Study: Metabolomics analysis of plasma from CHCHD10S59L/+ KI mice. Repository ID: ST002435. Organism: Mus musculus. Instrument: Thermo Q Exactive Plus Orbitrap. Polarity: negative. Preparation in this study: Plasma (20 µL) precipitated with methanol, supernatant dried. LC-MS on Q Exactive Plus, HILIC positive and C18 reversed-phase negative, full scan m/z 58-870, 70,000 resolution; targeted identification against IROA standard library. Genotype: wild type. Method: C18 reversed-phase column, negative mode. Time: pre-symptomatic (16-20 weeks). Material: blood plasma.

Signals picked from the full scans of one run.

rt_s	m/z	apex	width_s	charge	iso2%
55	466.054	2.0e5	2	-	-
55	172.985	1.6e5	1	-	-
55	623.883	1.5e5	2	-	-
55	237.898	1.2e5	3	-	-
55	117.918	7.6e5	3	-	-
55	481.944	6.8e5	2	-	-
55	601.903	6.3e5	2	-	-
55	262.987	6.3e5	1	-	-
55	451.014	5.9e5	4	-	-
55	381.971	5.2e5	3	-	-
55	176.056	4.2e5	2	-	-
55	234.900	4.1e5	3	-	-
55	283.994	3.3e5	2	-	-
55	183.886	2.8e5	3	-	-
55	133.923	2.7e5	2	-	-
55	466.988	2.5e5	3	-	-
55	232.046	2.4e5	1	-	-
55	617.876	2.4e5	4	-	-
55	405.949	2.3e5	2	-	-
55	343.995	1.9e5	6	-	-
55	485.900	1.5e5	2	-	-
55	186.113	1.1e5	4	-	-
55	439.087	7.6e5	4	-	-
55	163.024	6.7e5	4	-	-
55	173.092	6.3e5	3	-	-
55	331.995	5.9e5	2	-	-
55	207.931	4.3e5	2	-	-
55	293.992	2.6e5	4	-	-
55	271.003	2.1e5	2	-	-
55	315.846	1.3e5	2	-	-
55	137.891	7.3e5	2	-	-
55	235.926	7.0e5	2	-	-
55	333.004	6.3e5	2	-	-
55	317.008	3.0e5	1	-	-
55	313.951	2.6e5	1	-	-
55	289.034	2.3e5	4	-	-
55	520.075	1.4e5	1	-	-
55	196.061	1.3e5	2	-	-
56	225.897	5.8e5	1	-	-
56	231.863	4.8e5	3	-	-
56	189.988	3.6e5	1	-	-
56	519.900	3.2e5	2	-	-
56	201.034	2.5e5	2	-	-
56	318.896	2.1e5	1	-	-
56	245.078	1.6e5	3	-	-
56	419.027	1.5e5	2	-	-
56	201.965	1.4e5	4	-	-
56	186.865	1.3e5	2	-	-
56	199.037	7.4e5	2	-	-
56	122.893	6.5e5	1	-	-
56	372.983	6.2e5	1	-	-
56	470.960	6.2e5	2	-	-
56	377.086	5.6e5	2	-	-
56	324.094	4.9e5	2	-	-
56	336.975	4.7e5	1	-	-
56	240.099	4.6e5	4	-	-
56	502.065	4.5e5	2	-	-
56	303.922	4.2e5	1	-	-
56	159.859	3.9e5	1	-	-
56	475.107	3.8e5	1	-	-
56	258.892	3.7e5	1	-	-
56	441.926	3.4e5	2	-	-
56	434.952	3.3e5	2	-	-
56	305.918	3.3e5	1	-	-
56	589.057	2.9e5	1	-	-
56	395.131	2.7e5	1	-	-
56	124.890	2.7e5	1	-	-
56	379.083	2.3e5	1	-	-
56	344.937	2.3e5	3	-	-
56	339.898	2.1e5	1	-	-
56	241.793	2.0e5	1	-	-
56	201.051	1.8e5	4	-	-
56	306.964	1.7e5	3	-	-
56	295.990	1.6e5	1	-	-
56	165.843	1.4e5	2	-	-
56	403.928	1.4e5	2	-	-
56	386.976	1.3e5	3	-	-
56	291.037	1.2e5	1	-	-
56	209.834	7.5e5	1	-	-
56	454.986	7.2e5	2	-	-
56	551.102	7.2e5	1	-	-
56	567.076	7.2e5	1	-	-
56	203.799	6.7e5	2	-	-
56	341.930	6.5e5	1	-	-
56	437.910	5.3e5	2	-	-
56	256.895	5.1e5	1	-	-
56	369.011	5.1e5	3	-	-
56	273.026	5.0e5	2	-	-
56	379.904	4.1e5	1	-	-
56	385.137	3.9e5	7	-	-
56	197.056	3.8e5	2	-	-
56	401.932	3.6e5	2	-	-
56	491.081	3.6e5	1	-	-
56	573.083	3.4e5	1	-	-
56	270.932	3.1e5	1	-	-
56	271.034	2.8e5	2	-	-
56	439.907	2.7e5	3	-	-
56	487.109	2.6e5	1	-	-
56	212.886	2.5e5	2	-	-
56	310.982	2.5e5	1	-	-
56	289.000	2.4e5	2	-	-
56	308.960	2.1e5	2	-	-
56	450.926	2.0e5	1	-	-
56	379.925	1.8e5	1	-	-
56	370.087	1.7e5	1	-	-
56	459.892	1.6e5	2	-	-
56	590.918	1.5e5	2	-	-
57	568.937	3.4e5	3	-	-
57	210.028	3.2e5	2	-	-
57	284.089	2.4e5	4	-	-
57	483.114	2.0e5	3	-	-
57	316.854	5.6e5	5	-	-
57	546.955	4.8e5	2	-	-
57	225.828	4.3e5	4	-	-
57	561.910	4.1e5	2	-	-
57	552.963	3.9e5	2	-	-
57	463.933	3.2e5	3	-	-
57	466.941	2.7e5	2	-	-
57	530.980	2.7e5	2	-	-
57	255.816	2.2e5	3	-	-
57	382.066	2.0e5	2	-	-
57	332.828	1.9e5	4	-	-
57	583.892	1.7e5	2	-	-
57	392.731	1.5e5	4	-	-
57	224.843	1.3e5	6	-	-
57	226.839	1.3e5	3	-	-
57	263.803	1.3e5	3	-	-
57	450.839	7.8e5	2	-	-
57	548.816	6.1e5	2	-	-
57	526.834	4.5e5	1	-	-
57	172.899	3.9e5	4	-	-
57	283.835	3.2e5	3	-	-
57	646.794	3.0e5	1	-	-
57	564.919	3.0e5	1	-	-
57	332.878	2.9e5	2	-	-
57	323.806	2.3e5	2	-	-
57	480.044	1.8e5	1	-	-
57	681.869	1.8e5	2	-	-
57	579.921	1.7e5	1	-	-
57	368.964	1.5e5	2	-	-
57	182.012	1.5e5	2	-	-
57	258.039	1.4e5	1	-	-
57	218.075	1.3e5	2	-	-
57	564.789	1.2e5	1	-	-
57	70.070	1.2e5	1	-	-
57	510.860	7.4e5	1	-	-
57	639.767	6.6e5	1	-	-
57	481.944	6.3e5	2	-	-
57	268.984	5.4e5	2	-	-
57	390.901	5.2e5	1	-	-
57	234.820	5.1e5	2	-	-
57	178.940	4.9e5	1	-	-
57	274.888	3.9e5	3	-	-
57	286.843	3.8e5	2	-	-
57	190.862	3.6e5	2	-	-
57	296.895	3.4e5	1	-	-
57	288.840	3.3e5	1	-	-
57	470.700	3.1e5	2	-	-
57	265.824	3.1e5	2	-	-
57	411.022	3.1e5	2	-	-
57	403.794	3.0e5	2	-	-
57	446.821	2.9e5	1	-	-
57	290.862	2.6e5	3	-	-
57	335.982	2.5e5	3	-	-
57	316.910	2.1e5	1	-	-
57	96.944	2.0e5	2	-	-
57	317.816	1.5e5	2	-	-
57	208.867	1.4e5	3	-	-
57	236.817	1.4e5	2	-	-
58	247.094	7.0e5	3	-	-
58	301.045	6.7e5	2	-	-
58	357.000	6.5e5	2	-	-
58	188.865	5.8e5	3	-	-
58	374.972	4.3e5	2	-	-
58	233.835	3.2e5	2	-	-
58	96.994	3.0e5	2	-	-
58	219.839	2.7e5	3	-	-
58	326.989	2.5e5	3	-	-
58	499.910	2.5e5	2	-	-
58	235.832	2.0e5	1	-	-
58	341.794	2.0e5	3	-	-
58	451.933	1.8e5	1	-	-
58	472.697	1.8e5	2	-	-
58	276.885	1.7e5	2	-	-
58	554.823	1.7e5	1	-	-
58	235.082	1.6e5	5	-	-
58	115.086	1.2e5	2	-	-
58	159.077	7.4e5	4	-	-
58	323.027	4.4e5	4	-	-
58	308.099	4.0e5	2	-	-
58	260.026	1.6e5	6	-	-
58	169.061	1.4e5	2	-	-
58	740.195	1.3e5	2	-	-
58	295.006	6.5e5	5	-	-
58	156.865	4.4e5	7	-	-
58	261.027	2.4e5	2	-	-
58	206.870	2.2e5	2	-	-
58	291.956	1.9e5	6	-	-
58	127.003	1.8e5	4	-	-
58	225.049	1.6e5	6	-	-
59	102.018	5.3e5	4	-	-
59	173.842	3.9e5	4	-	-
59	232.046	2.2e5	2	-	-
59	446.674	2.2e5	4	-	-
59	390.734	2.0e5	4	-	-
59	444.677	1.9e5	1	-	-
59	219.014	3.7e5	1	-	-
59	176.019	2.5e5	2	-	-
59	210.808	1.7e5	5	-	-
59	167.836	1.6e5	9	-	-
59	448.671	1.6e5	2	-	-
59	168.990	1.5e5	5	-	-
59	118.898	2.7e5	3	-	-
59	267.072	1.2e5	2	-	-
59	197.022	7.5e5	7	-	-
59	96.921	3.4e5	8	-	-
59	80.974	2.7e5	5	-	-
59	151.873	2.7e5	6	-	-
59	169.833	2.3e5	3	-	-
59	213.017	2.2e5	7	-	-
59	178.843	2.0e5	2	-	-
59	197.882	1.6e5	3	-	-
59	155.011	1.3e5	2	-	-
60	175.839	2.7e5	6	-	-
60	158.846	2.5e5	11	-	-
60	379.903	2.1e5	3	-	-
60	112.895	2.0e5	2	-	-
60	211.001	1.4e5	8	-	-
60	82.971	1.3e5	6	-	-
60	195.738	1.3e5	5	-	-
60	195.885	1.2e5	4	-	-
60	199.880	1.1e5	2	-	-
60	249.789	1.4e5	5	-	-
60	180.841	1.9e5	2	-	-
60	740.168	1.4e5	2	-	-
60	213.802	2.0e5	6	-	-
61	199.019	2.7e5	6	-	-
61	202.802	2.5e5	8	-	-
61	110.984	1.2e5	6	-	-
61	211.805	7.9e5	5	-	-
61	154.868	6.7e5	8	-	-
61	285.708	5.4e5	2	-	-
61	287.706	5.1e5	3	-	-
61	237.765	2.8e5	4	-	-
61	206.840	1.7e5	5	-	-
61	244.756	1.7e5	3	-	-
61	208.811	1.6e5	5	-	-
61	161.841	2.9e5	9	-	-
61	283.710	2.5e5	2	-	-
61	162.834	2.1e5	8	-	-
61	251.787	1.8e5	3	-	-
61	289.703	1.7e5	3	-	-
62	247.750	1.8e5	5	-	-
62	165.843	3.7e5	8	-	-
62	146.866	2.0e5	9	-	-
62	146.081	1.9e5	5	-	-
62	420.650	1.7e5	8	-	-
62	208.837	1.4e5	8	-	-
63	341.684	3.5e5	5	-	-
63	144.869	2.6e5	5	-	-
63	165.837	1.4e5	9	-	-
63	181.838	3.2e5	7	-	-
63	152.871	2.0e5	7	-	-
63	422.648	1.5e5	9	-	-
63	115.003	1.4e5	4	-	-
63	177.844	7.8e5	8	-	-
63	99.924	5.9e5	2	-	-
63	134.878	2.4e5	3	-	-
63	211.830	2.2e5	8	-	-
63	163.839	1.9e5	6	-	-
63	152.995	1.7e5	1	-	-
63	478.530	1.5e5	3	-	-
63	259.876	1.1e5	2	-	-
63	179.841	7.6e5	8	-	-
63	168.831	3.6e5	8	-	-
63	197.881	1.6e5	5	-	-
64	293.742	3.4e5	5	-	-
64	339.686	2.5e5	3	-	-
64	257.879	1.5e5	6	-	-
64	128.034	1.3e5	7	-	-
64	211.874	1.1e5	7	-	-
64	124.890	5.1e5	8	-	-
64	120.898	1.2e5	7	-	-
64	80.915	7.8e5	7	-	-
64	166.835	6.5e5	8	-	-
64	173.056	6.1e5	5	-	-
64	127.869	5.3e5	6	-	-
64	154.898	4.9e5	6	-	-
64	189.870	4.1e5	6	-	-
64	219.862	4.0e5	6	-	-
64	203.844	3.7e5	8	-	-
64	118.926	3.5e5	3	-	-
64	301.728	3.4e5	6	-	-
64	322.768	2.7e5	4	-	-
64	159.844	2.3e5	7	-	-
64	221.903	1.7e5	4	-	-
64	145.050	1.4e5	16	-	-
64	195.051	1.1e5	3	-	-
64	434.580	7.5e5	4	-	-
64	298.734	4.9e5	6	-	-
64	156.895	3.4e5	7	-	-
64	343.681	2.5e5	5	-	-
64	306.704	1.9e5	5	-	-
64	234.820	1.6e5	5	-	-
64	417.644	1.4e5	4	-	-
64	176.858	1.4e5	2	-	-
64	117.018	1.3e5	7	-	-
64	187.108	1.2e5	4	-	-
64	338.687	1.1e5	4	-	-
64	197.735	1.1e5	5	-	-
65	432.583	6.2e5	4	-	-
65	436.577	5.3e5	4	-	-
65	296.737	3.4e5	6	-	-
65	430.586	3.3e5	4	-	-
65	415.647	3.1e5	4	-	-
65	217.083	3.0e5	5	-	-
65	423.912	2.2e5	4	-	-
65	273.874	1.3e5	3	-	-
65	347.966	1.3e5	4	-	-
65	368.679	1.2e5	4	-	-
65	187.873	5.6e5	5	-	-
65	303.921	4.0e5	5	-	-
65	304.707	3.1e5	4	-	-
65	305.918	2.9e5	4	-	-
65	314.711	2.4e5	4	-	-
65	318.705	2.4e5	6	-	-
65	257.819	1.1e5	5	-	-
65	284.059	1.1e5	3	-	-
65	411.653	4.7e5	3	-	-
65	312.739	3.7e5	4	-	-
65	302.710	2.7e5	4	-	-
65	213.873	2.3e5	4	-	-
65	143.864	2.1e5	4	-	-
65	416.609	2.1e5	2	-	-
65	271.738	1.7e5	4	-	-
65	340.684	1.6e5	6	-	-
65	272.089	1.6e5	5	-	-
65	255.822	1.3e5	4	-	-
65	420.603	1.2e5	3	-	-
65	158.892	1.1e5	4	-	-
65	413.650	5.9e5	3	-	-
65	243.790	5.4e5	4	-	-
65	196.894	4.3e5	5	-	-
65	314.736	4.1e5	4	-	-
65	438.574	2.3e5	4	-	-
65	216.853	2.2e5	4	-	-
65	316.733	2.1e5	3	-	-
65	418.683	2.0e5	4	-	-
65	407.920	1.9e5	2	-	-
65	174.886	1.9e5	4	-	-
65	161.856	1.8e5	7	-	-
65	118.932	1.5e5	4	-	-
65	342.681	1.4e5	5	-	-
65	188.020	1.4e5	6	-	-
65	340.907	1.3e5	3	-	-
65	273.735	1.2e5	3	-	-
66	241.793	7.1e5	4	-	-
66	197.902	4.4e5	4	-	-
66	299.029	4.3e5	4	-	-
66	316.707	3.4e5	6	-	-
66	140.985	2.9e5	5	-	-
66	251.822	2.8e5	3	-	-
66	418.606	2.4e5	3	-	-
66	409.657	2.2e5	3	-	-
66	146.045	2.2e5	3	-	-
66	324.765	2.2e5	3	-	-
66	279.768	1.8e5	4	-	-
66	141.066	1.7e5	4	-	-
66	420.679	1.6e5	4	-	-
66	208.824	1.3e5	4	-	-
66	316.993	3.1e5	4	-	-
66	185.056	3.1e5	4	-	-
66	359.050	2.2e5	4	-	-
66	231.863	1.9e5	4	-	-
66	332.797	1.6e5	3	-	-
66	219.845	1.4e5	4	-	-
66	409.917	1.2e5	2	-	-
66	242.794	1.2e5	3	-	-
66	318.988	1.1e5	4	-	-
66	118.926	4.7e5	3	-	-
66	317.937	4.5e5	2	-	-
66	359.990	4.3e5	3	-	-
66	227.894	3.3e5	2	-	-
66	123.901	3.0e5	2	-	-
66	319.934	2.9e5	2	-	-
66	141.867	2.4e5	5	-	-
66	411.962	2.3e5	2	-	-
66	277.771	2.2e5	4	-	-
66	245.043	1.8e5	6	-	-
66	199.899	1.6e5	2	-	-
66	112.014	1.5e5	2	-	-
66	385.938	1.3e5	3	-	-
66	170.870	1.1e5	3	-	-
67	235.926	3.0e5	2	-	-
67	327.966	2.5e5	1	-	-
67	421.915	2.1e5	4	-	-
67	184.072	1.8e5	2	-	-
67	127.873	1.5e5	3	-	-
67	128.880	1.5e5	3	-	-
67	141.912	1.4e5	2	-	-
